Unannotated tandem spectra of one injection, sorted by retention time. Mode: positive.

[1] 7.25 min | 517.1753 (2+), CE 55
mz 179.0858 intens 100
mz 178.0779 intens 55
mz 180.0891 intens 15
mz 392.1870 intens 7
mz 374.1779 intens 5
mz 309.1506 intens 4
mz 203.6082 intens 4
mz 325.1466 intens 3
mz 249.0490 intens 3
mz 350.1778 intens 2
mz 299.1662 intens 2
mz 267.0596 intens 2
mz 282.1399 intens 2

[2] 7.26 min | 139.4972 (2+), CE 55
mz 203.7232 intens 100
mz 83.0498 intens 91
mz 69.0343 intens 84
mz 174.9852 intens 73
mz 124.0886 intens 41
mz 97.0653 intens 38
mz 116.9724 intens 29
mz 109.0652 intens 28
mz 217.6623 intens 22
mz 278.3593 intens 20
mz 71.3376 intens 20
mz 238.1456 intens 20
mz 103.3496 intens 19
mz 121.1013 intens 19
mz 74.4317 intens 18
mz 77.6518 intens 18
mz 96.9994 intens 17

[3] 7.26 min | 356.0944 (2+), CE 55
mz 179.0860 intens 100
mz 178.0779 intens 61
mz 180.0892 intens 28
mz 84.0813 intens 5
mz 86.0607 intens 4
mz 112.1125 intens 4
mz 209.9961 intens 3
mz 270.0543 intens 3
mz 229.0611 intens 3
mz 181.0920 intens 3
mz 81.0705 intens 3
mz 227.0482 intens 3
mz 99.0445 intens 2
mz 70.0660 intens 2

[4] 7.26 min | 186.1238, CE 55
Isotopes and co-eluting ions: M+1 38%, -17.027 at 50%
mz 85.0403 intens 100
mz 113.0350 intens 53
mz 169.0974 intens 52
mz 84.0814 intens 29
mz 141.1023 intens 14
mz 88.0222 intens 12
mz 84.9604 intens 7
mz 96.0813 intens 6
mz 112.0761 intens 6
mz 83.0862 intens 5
mz 67.0551 intens 4
mz 56.9657 intens 4
mz 70.0659 intens 4
mz 124.0761 intens 4
mz 114.0425 intens 4
mz 55.0551 intens 3
mz 170.1008 intens 3
mz 186.1247 intens 3
mz 114.0382 intens 3
mz 95.0499 intens 3
mz 57.0708 intens 3
mz 97.0080 intens 2
mz 98.0974 intens 2
mz 86.0437 intens 2
mz 176.0135 intens 2
mz 128.0622 intens 2
mz 91.0547 intens 2
mz 79.9727 intens 2

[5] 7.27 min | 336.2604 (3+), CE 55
mz 102.0918 intens 100
mz 123.1172 intens 62
mz 283.2634 intens 56
mz 81.0705 intens 55
mz 202.1077 intens 52
mz 145.0497 intens 46
mz 251.0817 intens 44
mz 179.0858 intens 43
mz 84.0814 intens 43
mz 202.1795 intens 30
mz 304.8748 intens 28
mz 178.0781 intens 25
mz 340.3211 intens 15
mz 284.2669 intens 12
mz 95.0861 intens 11
mz 202.1677 intens 10
mz 85.0654 intens 10
mz 99.0445 intens 10
mz 128.1072 intens 8
mz 140.1433 intens 8
mz 114.5654 intens 8
mz 302.1971 intens 7
mz 126.0552 intens 7
mz 203.1111 intens 6
mz 71.6201 intens 6
mz 180.0890 intens 6
mz 71.6514 intens 5
mz 137.7109 intens 5

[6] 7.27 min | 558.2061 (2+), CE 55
mz 179.0859 intens 100
mz 178.0779 intens 48
mz 180.0892 intens 12
mz 272.0917 intens 8
mz 426.1484 intens 7
mz 406.1764 intens 5
mz 315.1162 intens 4
mz 84.0813 intens 2
mz 353.0963 intens 2

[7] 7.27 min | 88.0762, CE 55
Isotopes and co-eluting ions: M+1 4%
mz 88.0763 intens 100
mz 70.0659 intens 1
mz 65.9853 intens 1
mz 57.9904 intens 1

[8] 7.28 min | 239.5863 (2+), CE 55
mz 179.0861 intens 100
mz 178.0778 intens 74
mz 180.0892 intens 29
mz 187.0754 intens 13
mz 231.0654 intens 8
mz 56.9656 intens 7
mz 185.0599 intens 7
mz 158.0490 intens 7
mz 160.0286 intens 5
mz 256.0966 intens 5
mz 176.0595 intens 5
mz 204.0917 intens 5
mz 183.0443 intens 5
mz 205.0862 intens 4
mz 189.0550 intens 4
mz 213.0547 intens 4
mz 254.0814 intens 4
mz 171.0442 intens 4
mz 142.0178 intens 4
mz 84.9604 intens 4
mz 274.1073 intens 4
mz 188.0596 intens 3
mz 304.8839 intens 3
mz 140.0384 intens 2
mz 198.0013 intens 2
mz 304.8638 intens 2
mz 141.0335 intens 2
mz 203.0704 intens 2

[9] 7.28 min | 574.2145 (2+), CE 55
mz 179.0859 intens 100
mz 178.0779 intens 41
mz 180.0891 intens 18
mz 204.2536 intens 5
mz 272.0920 intens 4
mz 304.8647 intens 3
mz 84.0814 intens 2
mz 392.1880 intens 2

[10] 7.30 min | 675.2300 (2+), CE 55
mz 179.0858 intens 100
mz 178.0779 intens 45
mz 272.0919 intens 12
mz 180.0891 intens 9
mz 426.1482 intens 7
mz 406.1763 intens 7
mz 315.1164 intens 4
mz 364.1657 intens 3
mz 321.1232 intens 3
mz 290.1025 intens 3
mz 211.0753 intens 2
mz 295.1445 intens 2
mz 339.1347 intens 2
mz 353.0964 intens 2

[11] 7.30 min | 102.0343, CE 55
mz 97.0082 intens 100
mz 78.9977 intens 30
mz 60.9873 intens 10

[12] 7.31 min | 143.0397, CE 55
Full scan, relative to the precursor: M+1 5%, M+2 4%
mz 97.0082 intens 100
mz 138.0343 intens 100
mz 120.0240 intens 92
mz 78.9977 intens 38
mz 102.0135 intens 20
mz 60.9874 intens 16
mz 65.9909 intens 14
mz 66.0018 intens 12
mz 82.0387 intens 11
mz 84.9603 intens 11
mz 78.9667 intens 10
mz 50.0373 intens 10

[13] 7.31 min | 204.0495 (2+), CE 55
mz 179.0859 intens 100
mz 178.0779 intens 60
mz 56.9656 intens 44
mz 120.0448 intens 21
mz 180.0889 intens 15
mz 149.0237 intens 11
mz 70.0659 intens 8
mz 180.9601 intens 7
mz 198.9709 intens 6
mz 150.0076 intens 5
mz 158.0126 intens 4
mz 160.0283 intens 4
mz 120.0809 intens 4
mz 176.0138 intens 3
mz 121.0436 intens 3
mz 118.0181 intens 3
mz 84.9602 intens 3
mz 176.0498 intens 3
mz 171.0260 intens 3
mz 125.0027 intens 3
mz 71.3177 intens 2
mz 92.0501 intens 2
mz 180.0814 intens 2
mz 105.0704 intens 2
mz 74.4064 intens 2
mz 181.0108 intens 2
mz 71.2400 intens 2
mz 166.0657 intens 2

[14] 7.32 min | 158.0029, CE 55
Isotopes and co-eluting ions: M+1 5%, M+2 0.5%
mz 97.0081 intens 100
mz 125.0028 intens 57
mz 78.9977 intens 40
mz 106.9924 intens 40
mz 120.0239 intens 10
mz 130.0081 intens 5
mz 148.0185 intens 4
mz 60.9872 intens 3

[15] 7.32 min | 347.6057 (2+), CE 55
mz 179.0859 intens 100
mz 178.0779 intens 65
mz 272.0919 intens 16
mz 180.0891 intens 11
mz 211.0757 intens 5
mz 254.0813 intens 4
mz 315.1168 intens 4
mz 229.0865 intens 3
mz 406.1766 intens 3
mz 290.1033 intens 3
mz 426.1485 intens 3
mz 295.1441 intens 2
mz 266.1182 intens 2

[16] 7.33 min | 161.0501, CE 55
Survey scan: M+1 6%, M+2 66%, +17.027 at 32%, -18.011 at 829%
mz 138.0343 intens 100
mz 161.0503 intens 14
mz 120.0239 intens 9
mz 97.0081 intens 8
mz 136.0551 intens 4
mz 78.9977 intens 2

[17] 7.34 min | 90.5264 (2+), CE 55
mz 113.9641 intens 100
mz 56.9656 intens 96
mz 68.9530 intens 56
mz 87.0046 intens 40
mz 79.0186 intens 36
mz 131.9745 intens 36
mz 72.9380 intens 35
mz 77.4674 intens 32
mz 65.7385 intens 30
mz 60.9079 intens 30
mz 65.7587 intens 30
mz 74.2530 intens 30
mz 74.2383 intens 29
mz 55.0414 intens 29
mz 71.2032 intens 28
mz 92.4573 intens 28
mz 58.6039 intens 28
mz 83.7865 intens 27
mz 106.9362 intens 27
mz 65.8415 intens 26
mz 71.2337 intens 26
mz 105.7739 intens 25
mz 68.4164 intens 24

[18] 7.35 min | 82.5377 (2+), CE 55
mz 56.9656 intens 100
mz 71.0299 intens 56
mz 80.0351 intens 20
mz 67.5106 intens 15
mz 82.5378 intens 15
mz 100.0249 intens 14
mz 76.5159 intens 11
mz 55.0551 intens 9
mz 71.5303 intens 6
mz 60.9585 intens 5
mz 72.0286 intens 5
mz 58.5054 intens 5
mz 74.5831 intens 5
mz 88.0237 intens 4
mz 62.0248 intens 4
mz 71.5706 intens 4
mz 80.9318 intens 4
mz 94.0459 intens 4
mz 79.0186 intens 3
mz 74.6252 intens 3
mz 66.1684 intens 3
mz 66.1704 intens 3
mz 68.8153 intens 3
mz 80.9358 intens 3
mz 77.7937 intens 3
mz 148.3873 intens 3
mz 120.5569 intens 3
mz 74.1756 intens 3

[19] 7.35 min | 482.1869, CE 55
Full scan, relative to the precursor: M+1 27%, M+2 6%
mz 179.0858 intens 100
mz 178.0779 intens 41
mz 260.1188 intens 33
mz 242.1080 intens 18
mz 180.0891 intens 11
mz 243.0922 intens 7
mz 240.0922 intens 6
mz 84.0814 intens 6
mz 304.1084 intens 5
mz 174.0709 intens 5
mz 261.1032 intens 5
mz 214.1133 intens 4
mz 224.0977 intens 3
mz 231.0920 intens 3
mz 215.0973 intens 3
mz 258.1030 intens 3
mz 177.0452 intens 3
mz 197.0866 intens 3
mz 172.0552 intens 2
mz 162.0709 intens 2

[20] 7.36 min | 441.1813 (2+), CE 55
mz 179.0858 intens 100
mz 178.0779 intens 52
mz 180.0890 intens 19
mz 256.0970 intens 14
mz 84.0814 intens 14
mz 300.0868 intens 13
mz 282.0764 intens 12
mz 257.0810 intens 10
mz 239.0704 intens 7
mz 274.1076 intens 6
mz 156.1022 intens 5
mz 380.3312 intens 4
mz 175.0660 intens 3
mz 70.0659 intens 3
mz 199.0662 intens 3
mz 189.0816 intens 2
mz 381.3358 intens 2
mz 217.0769 intens 2
mz 190.0294 intens 2
mz 305.0930 intens 2
mz 112.0761 intens 2
mz 219.0833 intens 2

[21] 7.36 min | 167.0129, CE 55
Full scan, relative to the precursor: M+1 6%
mz 84.9603 intens 100
mz 102.9707 intens 25
mz 120.0812 intens 23
mz 120.9813 intens 10
mz 125.9539 intens 10
mz 56.9656 intens 9
mz 84.9278 intens 9
mz 125.9867 intens 8
mz 143.9970 intens 6
mz 165.0703 intens 5
mz 103.0547 intens 4
mz 121.0847 intens 3
mz 107.0860 intens 2
mz 152.0623 intens 2
mz 142.9675 intens 2
mz 102.9379 intens 2
mz 84.0814 intens 2
mz 69.0707 intens 2
mz 93.0706 intens 2
mz 66.0563 intens 2
mz 70.0662 intens 2
mz 116.9724 intens 2

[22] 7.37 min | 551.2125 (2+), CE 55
mz 179.0858 intens 100
mz 178.0779 intens 49
mz 180.0891 intens 13
mz 392.1866 intens 4
mz 325.1450 intens 4
mz 309.1501 intens 3
mz 374.1780 intens 3
mz 394.1948 intens 3
mz 84.0815 intens 3
mz 203.3557 intens 3
mz 350.1776 intens 2

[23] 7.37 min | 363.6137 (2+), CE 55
mz 179.0860 intens 100
mz 178.0779 intens 66
mz 180.0891 intens 12
mz 392.1863 intens 7
mz 309.1503 intens 5
mz 374.1765 intens 4
mz 84.0815 intens 4
mz 281.1551 intens 3
mz 299.1663 intens 3
mz 165.0703 intens 3
mz 325.1451 intens 3
mz 102.0917 intens 3
mz 350.1765 intens 2

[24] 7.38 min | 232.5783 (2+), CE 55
mz 179.0862 intens 100
mz 208.9550 intens 73
mz 178.0779 intens 65
mz 151.0326 intens 50
mz 86.0971 intens 34
mz 226.9654 intens 22
mz 152.9650 intens 17
mz 180.0893 intens 15
mz 170.9761 intens 13
mz 130.0178 intens 10
mz 148.0284 intens 10
mz 190.9448 intens 8
mz 242.0812 intens 7
mz 56.9657 intens 7
mz 84.9604 intens 7
mz 134.9550 intens 7
mz 197.0130 intens 7
mz 174.1279 intens 7
mz 137.0599 intens 7
mz 167.5400 intens 6
mz 160.0284 intens 5
mz 375.2938 intens 4
mz 200.0662 intens 4
mz 210.0726 intens 4
mz 260.0929 intens 4
mz 123.0444 intens 4
mz 384.0056 intens 3
mz 60.9586 intens 3

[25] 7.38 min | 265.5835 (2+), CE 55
mz 179.0859 intens 100
mz 178.0779 intens 53
mz 180.0890 intens 13
mz 242.0813 intens 9
mz 303.0863 intens 8
mz 172.0283 intens 7
mz 223.0756 intens 6
mz 167.0857 intens 6
mz 56.9656 intens 4
mz 304.8717 intens 4
mz 174.0441 intens 4
mz 156.0334 intens 4
mz 239.0710 intens 3
mz 260.0926 intens 3
mz 285.0768 intens 3
mz 206.8655 intens 3
mz 206.0338 intens 3
mz 195.0443 intens 3
mz 220.1777 intens 2
mz 67.0550 intens 2
mz 165.0702 intens 2
mz 154.0179 intens 2
mz 183.0076 intens 2
mz 170.0128 intens 2
mz 409.6710 intens 2
mz 321.0953 intens 2
mz 269.0063 intens 2

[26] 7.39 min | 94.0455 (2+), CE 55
mz 148.9689 intens 100
mz 130.9583 intens 65
mz 91.0017 intens 58
mz 121.9582 intens 47
mz 150.9657 intens 28
mz 67.0550 intens 25
mz 71.0298 intens 23
mz 171.9849 intens 23
mz 80.9319 intens 16
mz 102.5094 intens 15
mz 123.9549 intens 14
mz 53.0394 intens 14
mz 91.9999 intens 14
mz 132.9554 intens 12
mz 81.9966 intens 10
mz 91.0548 intens 10
mz 139.9683 intens 9
mz 159.7121 intens 7
mz 105.0452 intens 7
mz 65.8529 intens 7
mz 166.9798 intens 6
mz 56.5058 intens 6
mz 71.3512 intens 6
mz 74.3056 intens 6
mz 56.5208 intens 6
mz 160.0733 intens 5
mz 102.0517 intens 5
mz 97.1309 intens 5

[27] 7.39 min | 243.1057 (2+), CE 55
mz 179.0858 intens 100
mz 178.0779 intens 64
mz 258.1301 intens 21
mz 240.1196 intens 11
mz 180.0891 intens 10
mz 238.1033 intens 9
mz 256.1142 intens 8
mz 133.0651 intens 8
mz 260.0919 intens 5
mz 217.0669 intens 5
mz 123.0444 intens 5
mz 199.1232 intens 4
mz 155.8999 intens 4
mz 105.0704 intens 4
mz 57.0707 intens 4
mz 281.1461 intens 4
mz 259.1324 intens 3
mz 247.1145 intens 3
mz 241.1210 intens 3
mz 84.9604 intens 3
mz 67.0550 intens 3
mz 107.0496 intens 3
mz 81.0706 intens 2
mz 177.0704 intens 2
mz 70.0659 intens 2
mz 95.0860 intens 2

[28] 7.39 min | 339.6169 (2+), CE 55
mz 179.0858 intens 100
mz 178.0778 intens 61
mz 203.7465 intens 13
mz 180.0888 intens 10
mz 84.0814 intens 10
mz 304.8649 intens 7
mz 147.1168 intens 6
mz 283.1689 intens 5
mz 145.0496 intens 4
mz 183.0234 intens 4
mz 268.1496 intens 3
mz 71.4967 intens 3
mz 81.0707 intens 3
mz 305.1456 intens 3
mz 261.3381 intens 3
mz 80.0343 intens 3
mz 175.1116 intens 3
mz 244.0962 intens 3
mz 256.1149 intens 3
mz 210.1442 intens 3
mz 201.0341 intens 3
mz 300.1393 intens 3
mz 65.9565 intens 3
mz 61.1372 intens 3
mz 119.0859 intens 3
mz 68.6660 intens 3
mz 74.5084 intens 3
mz 121.1014 intens 3

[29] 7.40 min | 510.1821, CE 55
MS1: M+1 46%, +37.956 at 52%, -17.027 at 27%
mz 179.0858 intens 100
mz 178.0779 intens 46
mz 180.0891 intens 13
mz 288.1134 intens 10
mz 70.0659 intens 9
mz 242.1083 intens 6
mz 84.0814 intens 5
mz 244.1239 intens 4
mz 243.0927 intens 4
mz 260.1183 intens 3
mz 86.0605 intens 3
mz 271.0868 intens 3
mz 132.0656 intens 3
mz 289.0974 intens 2
mz 306.1237 intens 2
mz 240.0926 intens 2
mz 204.2152 intens 2
mz 286.0976 intens 2

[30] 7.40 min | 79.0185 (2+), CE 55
mz 97.0081 intens 100
mz 56.9656 intens 93
mz 76.5158 intens 32
mz 95.0497 intens 20
mz 72.9378 intens 16
mz 67.5107 intens 12
mz 85.5210 intens 11
mz 120.0239 intens 11
mz 113.9642 intens 9
mz 88.0237 intens 9
mz 79.0220 intens 9
mz 66.0851 intens 8
mz 68.6737 intens 8
mz 108.1518 intens 8
mz 100.2473 intens 8
mz 90.9483 intens 8
mz 66.1289 intens 8
mz 66.1880 intens 8
mz 62.2908 intens 7
mz 54.2054 intens 7
mz 68.7627 intens 7
mz 139.8876 intens 7
mz 71.5610 intens 7
mz 113.0783 intens 7
mz 52.7137 intens 6

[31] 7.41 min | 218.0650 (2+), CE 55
mz 179.0858 intens 100
mz 178.0778 intens 75
mz 180.0891 intens 16
mz 187.0755 intens 11
mz 56.9656 intens 10
mz 183.0443 intens 7
mz 185.0601 intens 7
mz 231.0654 intens 6
mz 160.0282 intens 5
mz 142.0177 intens 5
mz 170.0124 intens 4
mz 213.0547 intens 4
mz 158.0490 intens 3
mz 189.0549 intens 3
mz 203.1428 intens 3
mz 205.0864 intens 3
mz 84.9604 intens 3
mz 176.0602 intens 3
mz 174.0444 intens 3
mz 171.0444 intens 3
mz 203.0708 intens 3
mz 170.0492 intens 3
mz 188.0235 intens 2
mz 167.0493 intens 2
mz 138.9949 intens 2
mz 188.0600 intens 2

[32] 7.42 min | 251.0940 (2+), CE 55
mz 179.0858 intens 100
mz 178.0778 intens 70
mz 256.0969 intens 41
mz 274.1074 intens 24
mz 180.0890 intens 14
mz 254.0813 intens 8
mz 215.0342 intens 7
mz 272.0920 intens 6
mz 233.0446 intens 5
mz 279.1123 intens 4
mz 238.0868 intens 3
mz 270.0760 intens 3
mz 203.0344 intens 3
mz 257.1009 intens 3
mz 257.0818 intens 2
mz 239.0712 intens 2

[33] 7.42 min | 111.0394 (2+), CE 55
mz 202.3938 intens 100
mz 84.0813 intens 45
mz 105.5364 intens 44
mz 68.9528 intens 39
mz 96.5312 intens 36
mz 105.0037 intens 34
mz 70.9425 intens 25
mz 55.0550 intens 23
mz 77.9188 intens 20
mz 68.8223 intens 18
mz 66.2401 intens 18
mz 159.6974 intens 17
mz 74.7062 intens 17
mz 88.9530 intens 17
mz 196.6887 intens 16
mz 71.6883 intens 15
mz 53.9578 intens 15
mz 131.3511 intens 15

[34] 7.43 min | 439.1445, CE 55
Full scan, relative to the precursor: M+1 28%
mz 179.0858 intens 100
mz 178.0778 intens 64
mz 217.0765 intens 37
mz 199.0659 intens 21
mz 189.0815 intens 18
mz 180.0890 intens 13
mz 175.0659 intens 11
mz 190.0293 intens 8
mz 174.0708 intens 7
mz 138.0342 intens 5
mz 192.0816 intens 5
mz 172.0182 intens 5
mz 88.0398 intens 4
mz 173.0868 intens 4
mz 84.0814 intens 3
mz 70.0659 intens 3
mz 162.0344 intens 3
mz 171.0709 intens 3
mz 282.1038 intens 3
mz 304.8707 intens 3
mz 190.0658 intens 3
mz 215.0610 intens 2
mz 163.0661 intens 2
mz 191.0975 intens 2
mz 146.0395 intens 2
mz 203.0193 intens 2
mz 173.0504 intens 2

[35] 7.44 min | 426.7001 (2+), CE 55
mz 179.0858 intens 100
mz 380.3314 intens 45
mz 178.0779 intens 43
mz 180.0890 intens 22
mz 70.0659 intens 14
mz 176.0136 intens 12
mz 98.0969 intens 12
mz 381.3341 intens 10
mz 84.0814 intens 6
mz 147.0763 intens 5
mz 158.0029 intens 5
mz 120.0809 intens 4
mz 129.1023 intens 4
mz 115.0869 intens 4
mz 206.4294 intens 3
mz 202.1074 intens 3
mz 304.8674 intens 3
mz 97.0081 intens 3
mz 130.0500 intens 3
mz 181.0922 intens 2

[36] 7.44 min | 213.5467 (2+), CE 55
mz 179.0869 intens 100
mz 56.9656 intens 90
mz 84.9603 intens 83
mz 178.0778 intens 73
mz 86.0970 intens 64
mz 72.0814 intens 56
mz 84.0813 intens 47
mz 180.0890 intens 47
mz 141.0697 intens 41
mz 70.0659 intens 34
mz 95.0495 intens 33
mz 185.0710 intens 32
mz 91.0549 intens 31
mz 66.0129 intens 30
mz 95.0861 intens 30
mz 69.0707 intens 28
mz 140.1434 intens 28
mz 85.0402 intens 27
mz 57.0707 intens 26
mz 102.9707 intens 24
mz 157.0134 intens 22
mz 61.1095 intens 22
mz 169.0648 intens 21
mz 119.3100 intens 19
mz 190.0383 intens 19
mz 58.8921 intens 19
mz 63.5199 intens 19
mz 63.4176 intens 19

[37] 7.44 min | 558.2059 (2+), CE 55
mz 179.0858 intens 100
mz 178.0779 intens 43
mz 180.0891 intens 13
mz 272.0920 intens 8
mz 426.1480 intens 6
mz 406.1768 intens 5
mz 315.1168 intens 3
mz 364.1662 intens 2
mz 321.1240 intens 2
mz 290.1023 intens 2

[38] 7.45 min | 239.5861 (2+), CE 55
mz 179.0861 intens 100
mz 178.0779 intens 81
mz 180.0891 intens 24
mz 256.0970 intens 15
mz 274.1073 intens 10
mz 187.0756 intens 7
mz 56.9656 intens 6
mz 202.9692 intens 6
mz 215.0340 intens 6
mz 185.0598 intens 6
mz 304.8811 intens 5
mz 213.0547 intens 5
mz 231.0643 intens 4
mz 165.0699 intens 4
mz 233.0445 intens 4
mz 202.9572 intens 4
mz 183.0442 intens 3
mz 84.9604 intens 3
mz 190.0387 intens 3
mz 198.0009 intens 3
mz 189.0546 intens 3
mz 171.0442 intens 3
mz 205.0861 intens 3
mz 143.1263 intens 3
mz 174.0441 intens 3
mz 158.0492 intens 3
mz 207.0652 intens 3
mz 279.1140 intens 2

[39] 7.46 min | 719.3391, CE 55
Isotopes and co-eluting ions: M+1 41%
mz 70.0659 intens 100
mz 179.0857 intens 45
mz 178.0778 intens 19
mz 127.0869 intens 4
mz 180.0891 intens 3
mz 84.0815 intens 3
mz 213.0873 intens 3
mz 206.7802 intens 2
mz 133.0612 intens 2

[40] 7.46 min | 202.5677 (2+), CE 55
mz 179.0860 intens 100
mz 160.0282 intens 75
mz 178.0778 intens 65
mz 142.0177 intens 33
mz 176.0134 intens 29
mz 70.0658 intens 25
mz 156.0811 intens 21
mz 84.9604 intens 19
mz 97.0082 intens 18
mz 180.0890 intens 14
mz 178.0385 intens 13
mz 222.0193 intens 12
mz 183.0443 intens 12
mz 155.9000 intens 11
mz 194.0244 intens 11
mz 113.0713 intens 11
mz 160.0191 intens 10
mz 184.0758 intens 10
mz 139.0183 intens 10
mz 146.0604 intens 9
mz 130.0655 intens 9
mz 121.0433 intens 8
mz 56.9657 intens 8
mz 71.0693 intens 7
mz 129.0700 intens 7
mz 175.0296 intens 6
mz 125.0028 intens 6
mz 227.0249 intens 6

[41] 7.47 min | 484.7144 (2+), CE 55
mz 179.0858 intens 100
mz 178.0778 intens 48
mz 180.0891 intens 20
mz 70.0658 intens 19
mz 84.0814 intens 5
mz 262.1129 intens 5
mz 221.9853 intens 4
mz 203.9660 intens 4
mz 181.0925 intens 3
mz 167.0817 intens 3
mz 260.1187 intens 3
mz 129.1023 intens 3
mz 217.1337 intens 3
mz 195.0762 intens 2
mz 165.0700 intens 2
mz 261.1222 intens 2

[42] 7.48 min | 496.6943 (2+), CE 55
mz 179.0858 intens 100
mz 178.0779 intens 48
mz 180.0891 intens 14
mz 70.0658 intens 7
mz 84.0814 intens 3
mz 268.1226 intens 2

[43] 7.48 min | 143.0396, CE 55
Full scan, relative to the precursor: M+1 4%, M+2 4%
mz 138.0343 intens 100
mz 120.0239 intens 78
mz 97.0081 intens 72
mz 84.9603 intens 42
mz 78.9977 intens 32
mz 60.9873 intens 19
mz 102.0135 intens 11
mz 136.0548 intens 9
mz 52.9400 intens 7
mz 118.0254 intens 7
mz 118.0304 intens 7
mz 70.8840 intens 7

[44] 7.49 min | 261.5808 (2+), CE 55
mz 144.0446 intens 100
mz 179.0858 intens 34
mz 178.0779 intens 27
mz 120.0810 intens 21
mz 145.0480 intens 9
mz 217.0771 intens 8
mz 180.0889 intens 7
mz 91.0547 intens 7
mz 205.0761 intens 7
mz 185.1364 intens 5
mz 156.1381 intens 4
mz 70.0659 intens 4
mz 84.0814 intens 4
mz 188.1438 intens 4
mz 125.0027 intens 4
mz 189.0812 intens 4
mz 213.0701 intens 4
mz 60.9971 intens 4
mz 231.6881 intens 4
mz 257.0593 intens 4
mz 77.6688 intens 4
mz 343.3750 intens 4
mz 188.4443 intens 4
mz 196.2566 intens 4
mz 195.6841 intens 4
mz 136.0763 intens 4
mz 227.3706 intens 3
mz 214.9126 intens 3

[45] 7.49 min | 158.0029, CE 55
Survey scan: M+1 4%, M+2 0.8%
mz 97.0081 intens 100
mz 125.0027 intens 59
mz 106.9923 intens 39
mz 78.9977 intens 36
mz 120.0238 intens 8
mz 130.0082 intens 5
mz 148.0186 intens 4
mz 60.9873 intens 3

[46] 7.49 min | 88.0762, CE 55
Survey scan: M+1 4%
mz 88.0762 intens 100
mz 70.0658 intens 1
mz 58.9638 intens 1
mz 77.9250 intens 1

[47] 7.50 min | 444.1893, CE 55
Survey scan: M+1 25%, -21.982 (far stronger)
mz 179.0858 intens 100
mz 178.0779 intens 72
mz 180.0888 intens 21
mz 70.0659 intens 9
mz 206.8878 intens 6
mz 84.0814 intens 6
mz 91.0580 intens 5
mz 206.8784 intens 5
mz 304.8768 intens 5
mz 65.9893 intens 4
mz 65.9360 intens 4
mz 191.2016 intens 4
mz 130.0659 intens 4
mz 66.0032 intens 4
mz 81.0705 intens 3
mz 376.7298 intens 3
mz 124.0666 intens 3
mz 117.0250 intens 3
mz 355.7843 intens 3
mz 57.9132 intens 3

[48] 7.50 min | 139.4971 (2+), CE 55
mz 202.1033 intens 100
mz 174.9851 intens 33
mz 69.0342 intens 27
mz 116.9722 intens 22
mz 83.0498 intens 20
mz 97.0653 intens 20
mz 93.0705 intens 16
mz 111.9687 intens 14
mz 189.8138 intens 13
mz 66.1423 intens 12
mz 68.8804 intens 12
mz 205.8115 intens 12
mz 187.7485 intens 12
mz 228.5933 intens 12
mz 125.9172 intens 12
mz 234.8087 intens 11
mz 92.9797 intens 11
mz 84.8760 intens 11
mz 113.0959 intens 11
mz 146.2478 intens 11
mz 68.7537 intens 11
mz 230.2224 intens 11
mz 50.7909 intens 10
mz 57.9358 intens 10
mz 71.6795 intens 10
mz 50.4089 intens 10
mz 111.7925 intens 10
mz 85.8817 intens 10

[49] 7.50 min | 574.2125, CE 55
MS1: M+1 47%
mz 179.0858 intens 100
mz 178.0779 intens 57
mz 334.1340 intens 21
mz 323.1185 intens 12
mz 228.0925 intens 10
mz 180.0890 intens 10
mz 246.1026 intens 8
mz 84.0815 intens 6
mz 352.1452 intens 6
mz 70.0659 intens 5
mz 295.0872 intens 4
mz 353.1290 intens 4
mz 202.0405 intens 4
mz 107.0496 intens 3
mz 226.0765 intens 3
mz 378.1248 intens 3
mz 245.0954 intens 3
mz 229.0768 intens 3
mz 316.1245 intens 3
mz 244.0873 intens 3
mz 306.1389 intens 3
mz 289.1136 intens 3
mz 277.1135 intens 2
mz 280.0635 intens 2
mz 346.1334 intens 2
mz 191.0248 intens 2
mz 210.0823 intens 2
mz 332.1182 intens 2

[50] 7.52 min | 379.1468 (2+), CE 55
mz 179.0859 intens 100
mz 178.0778 intens 48
mz 180.0891 intens 17
mz 70.0659 intens 5
mz 203.1209 intens 5
mz 203.1332 intens 4
mz 115.0871 intens 4
mz 228.0659 intens 4
mz 304.8621 intens 3
mz 296.1287 intens 3
mz 304.8817 intens 3
mz 282.1133 intens 3
mz 242.0818 intens 2
mz 84.0813 intens 2
mz 81.0706 intens 2
mz 72.0815 intens 2
mz 692.4159 intens 2

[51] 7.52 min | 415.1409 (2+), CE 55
mz 179.0859 intens 100
mz 178.0779 intens 50
mz 180.0891 intens 23
mz 192.0924 intens 8
mz 282.0761 intens 8
mz 300.0869 intens 6
mz 257.0808 intens 5
mz 304.8728 intens 5
mz 348.1237 intens 4
mz 84.0814 intens 4
mz 158.0125 intens 4
mz 70.0659 intens 4
mz 193.0767 intens 4
mz 205.5156 intens 4
mz 239.0700 intens 4
mz 205.5052 intens 4
mz 174.0345 intens 4
mz 204.0183 intens 3
mz 213.0544 intens 3
mz 140.0021 intens 3
mz 114.0551 intens 3
mz 242.0812 intens 3
mz 236.0822 intens 3
mz 130.0651 intens 3
mz 146.0603 intens 2
mz 68.4070 intens 2
mz 455.4843 intens 2
mz 74.2627 intens 2

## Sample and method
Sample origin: Bacteroides thetaiotaomicron
Mass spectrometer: Thermo Q-Exactive HF
Preparation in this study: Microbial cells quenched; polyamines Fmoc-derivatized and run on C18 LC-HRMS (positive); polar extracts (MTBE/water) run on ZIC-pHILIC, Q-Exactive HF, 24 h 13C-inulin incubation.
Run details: strain: ATCC 29148; time: 24 h; method: Fmoc-derivatization-LC-HRMS; treatment: 13C-labelled inulin tracer; material: microbial cells
Title: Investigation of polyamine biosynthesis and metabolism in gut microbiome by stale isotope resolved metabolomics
